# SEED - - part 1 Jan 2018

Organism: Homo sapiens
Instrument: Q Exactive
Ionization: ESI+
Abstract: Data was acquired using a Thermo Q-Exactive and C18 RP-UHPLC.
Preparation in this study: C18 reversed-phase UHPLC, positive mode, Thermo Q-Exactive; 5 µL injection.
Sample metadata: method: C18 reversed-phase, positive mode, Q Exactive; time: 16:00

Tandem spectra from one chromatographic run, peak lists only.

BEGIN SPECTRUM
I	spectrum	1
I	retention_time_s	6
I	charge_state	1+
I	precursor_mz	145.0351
│ Mass │ RA │
│ 122.019 │ 668 │
│ 121.966 │ 68 │
│ 120.981 │ 140 │
│ 102.970 │ 246 │
│ 97.008 │ 55 │
│ 84.960 │ 999 │
END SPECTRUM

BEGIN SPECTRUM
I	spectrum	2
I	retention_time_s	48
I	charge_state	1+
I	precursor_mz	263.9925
│ Mass │ RA │
│ 263.993 │ 741 │
│ 200.048 │ 61 │
│ 199.041 │ 96 │
│ 156.059 │ 682 │
│ 155.051 │ 415 │
│ 154.043 │ 189 │
│ 139.032 │ 56 │
│ 128.040 │ 518 │
│ 127.032 │ 999 │
│ 123.079 │ 52 │
│ 115.032 │ 49 │
│ 98.006 │ 59 │
END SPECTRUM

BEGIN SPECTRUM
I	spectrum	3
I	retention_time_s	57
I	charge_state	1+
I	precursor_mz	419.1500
│ Mass │ RA │
│ 396.266 │ 581 │
│ 174.090 │ 453 │
│ 91.929 │ 998 │
│ 70.065 │ 999 │
END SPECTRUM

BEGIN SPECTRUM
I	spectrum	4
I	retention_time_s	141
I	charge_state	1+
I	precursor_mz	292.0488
│ Mass │ RA │
│ 278.147 │ 55 │
│ 270.072 │ 205 │
│ 269.034 │ 70 │
│ 259.049 │ 912 │
│ 241.039 │ 999 │
│ 223.028 │ 308 │
│ 221.066 │ 59 │
│ 205.018 │ 81 │
│ 86.097 │ 44 │
│ 84.960 │ 64 │
│ 70.065 │ 168 │
END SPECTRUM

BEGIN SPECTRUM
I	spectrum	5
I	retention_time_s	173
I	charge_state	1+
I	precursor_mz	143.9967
│ Mass │ RA │
│ 122.019 │ 423 │
│ 121.966 │ 49 │
│ 120.981 │ 147 │
│ 120.024 │ 70 │
│ 102.970 │ 255 │
│ 97.008 │ 53 │
│ 88.023 │ 338 │
│ 84.960 │ 999 │
│ 79.018 │ 482 │
│ 70.013 │ 61 │
│ 56.965 │ 100 │
END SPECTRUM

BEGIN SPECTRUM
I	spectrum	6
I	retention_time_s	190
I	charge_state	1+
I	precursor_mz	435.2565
│ Mass │ RA │
│ 435.256 │ 999 │
│ 407.080 │ 31 │
│ 316.738 │ 37 │
│ 251.853 │ 28 │
│ 89.060 │ 108 │
│ 86.096 │ 43 │
│ 70.066 │ 34 │
END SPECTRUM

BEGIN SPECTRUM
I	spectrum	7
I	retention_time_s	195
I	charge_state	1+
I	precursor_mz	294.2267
│ Mass │ RA │
│ 232.107 │ 377 │
│ 231.160 │ 999 │
│ 179.812 │ 294 │
│ 117.091 │ 314 │
│ 89.060 │ 511 │
│ 81.070 │ 261 │
│ 73.065 │ 365 │
│ 59.049 │ 270 │
END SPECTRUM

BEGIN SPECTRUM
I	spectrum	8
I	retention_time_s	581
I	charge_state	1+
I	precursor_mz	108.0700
│ Mass │ RA │
│ 108.068 │ 999 │
│ 80.049 │ 83 │
│ 67.043 │ 91 │
END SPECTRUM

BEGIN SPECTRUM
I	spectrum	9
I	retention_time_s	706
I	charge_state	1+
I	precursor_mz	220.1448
│ Mass │ RA │
│ 220.142 │ 999 │
│ 204.113 │ 96 │
│ 203.117 │ 109 │
│ 202.135 │ 101 │
│ 201.113 │ 74 │
│ 179.130 │ 188 │
│ 179.117 │ 78 │
│ 179.093 │ 114 │
│ 178.134 │ 335 │
│ 178.096 │ 87 │
│ 177.139 │ 56 │
│ 177.115 │ 221 │
│ 176.118 │ 67 │
│ 175.098 │ 66 │
│ 174.103 │ 68 │
│ 162.103 │ 480 │
│ 162.091 │ 99 │
│ 162.066 │ 100 │
│ 161.107 │ 442 │
│ 161.071 │ 71 │
│ 160.087 │ 193 │
│ 148.087 │ 87 │
│ 137.108 │ 93 │
│ 137.082 │ 71 │
│ 137.072 │ 59 │
│ 136.087 │ 290 │
│ 135.091 │ 60 │
│ 124.087 │ 373 │
│ 121.076 │ 131 │
│ 102.861 │ 58 │
│ 97.076 │ 92 │
│ 96.081 │ 63 │
│ 82.945 │ 60 │
│ 80.948 │ 287 │
│ 64.978 │ 72 │
│ 59.061 │ 88 │
END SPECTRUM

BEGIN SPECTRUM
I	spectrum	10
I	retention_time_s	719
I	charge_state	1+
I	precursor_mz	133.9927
│ Mass │ RA │
│ 123.964 │ 83 │
│ 121.966 │ 120 │
│ 121.957 │ 71 │
│ 120.967 │ 45 │
│ 120.958 │ 77 │
│ 119.957 │ 222 │
│ 117.959 │ 98 │
│ 108.011 │ 51 │
│ 102.010 │ 92 │
│ 101.011 │ 139 │
│ 100.006 │ 233 │
│ 99.006 │ 844 │
│ 98.007 │ 236 │
│ 91.000 │ 323 │
│ 90.020 │ 176 │
│ 90.001 │ 999 │
│ 89.002 │ 276 │
│ 84.960 │ 100 │
│ 64.928 │ 53 │
END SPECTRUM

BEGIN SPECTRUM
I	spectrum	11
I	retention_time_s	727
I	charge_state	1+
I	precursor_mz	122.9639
│ Mass │ RA │
│ 88.023 │ 409 │
│ 79.018 │ 999 │
│ 70.013 │ 165 │
│ 56.965 │ 290 │
END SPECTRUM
